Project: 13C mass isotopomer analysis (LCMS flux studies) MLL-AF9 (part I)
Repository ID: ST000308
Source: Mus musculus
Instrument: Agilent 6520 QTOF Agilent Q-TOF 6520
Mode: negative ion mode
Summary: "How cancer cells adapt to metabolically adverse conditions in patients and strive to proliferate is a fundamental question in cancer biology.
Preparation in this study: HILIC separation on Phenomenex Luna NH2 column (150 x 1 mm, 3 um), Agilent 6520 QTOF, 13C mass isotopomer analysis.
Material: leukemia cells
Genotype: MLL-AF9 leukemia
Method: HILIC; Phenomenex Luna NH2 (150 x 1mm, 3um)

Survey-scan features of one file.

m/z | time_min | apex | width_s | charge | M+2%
197.807 | 20.53 | 1.8e3 | 103 | - | -
337.897 | 20.56 | 2.0e3 | 68 | - | -
210.927 | 20.58 | 4.2e3 | 152 | - | -
306.855 | 20.58 | 1.3e3 | 80 | - | -
513.300 | 20.63 | 1.3e3 | 9 | - | -
233.923 | 20.65 | 2.9e3 | 7 | - | -
156.944 | 20.66 | 2.0e3 | 81 | - | -
444.238 | 20.66 | 1.4e3 | 73 | - | -
288.909 | 20.68 | 2.0e3 | 35 | - | -
249.034 | 20.73 | 2.2e3 | 35 | - | -
132.937 | 20.73 | 1.3e3 | 33 | - | -
672.221 | 20.76 | 1.2e3 | 180 | - | -
275.935 | 20.80 | 1.3e3 | 18 | - | -
233.922 | 20.85 | 2.9e3 | 12 | - | -
325.026 | 20.85 | 1.6e3 | 7 | - | -
155.946 | 20.86 | 2.3e3 | 154 | - | -
274.051 | 20.86 | 1.6e3 | 82 | - | -
219.846 | 20.91 | 1.2e3 | 37 | - | -
325.030 | 20.95 | 1.5e3 | 7 | - | -
143.106 | 20.96 | 1.5e3 | 107 | - | -
388.130 | 20.96 | 1.3e3 | 38 | - | -
331.097 | 20.98 | 1.2e3 | 15 | - | -
209.932 | 21.01 | 1.3e3 | 24 | - | -
345.088 | 21.10 | 1.9e3 | 40 | - | -
219.843 | 21.15 | 1.5e3 | 39 | - | -
501.263 | 21.15 | 1.3e3 | 49 | - | -
333.914 | 21.15 | 1.2e3 | 31 | - | -
249.034 | 21.21 | 1.9e3 | 54 | - | -
210.930 | 21.23 | 4.6e3 | 341 | - | -
307.078 | 21.25 | 1.5e3 | 67 | - | -
260.918 | 21.39 | 5.6e3 | 97 | - | -
364.889 | 21.41 | 1.2e3 | 13 | - | -
209.931 | 21.46 | 1.2e3 | 13 | - | -
381.905 | 21.46 | 1.2e3 | 46 | - | -
345.090 | 21.53 | 1.3e3 | 23 | - | -
209.934 | 21.68 | 1.3e3 | 63 | - | -
257.815 | 21.69 | 1.5e3 | 13 | - | -
997.014 | 21.71 | 1.8e3 | 109 | - | -
286.911 | 21.74 | 5.5e3 | 395 | - | -
141.017 | 21.78 | 1.7e3 | 51 | - | -
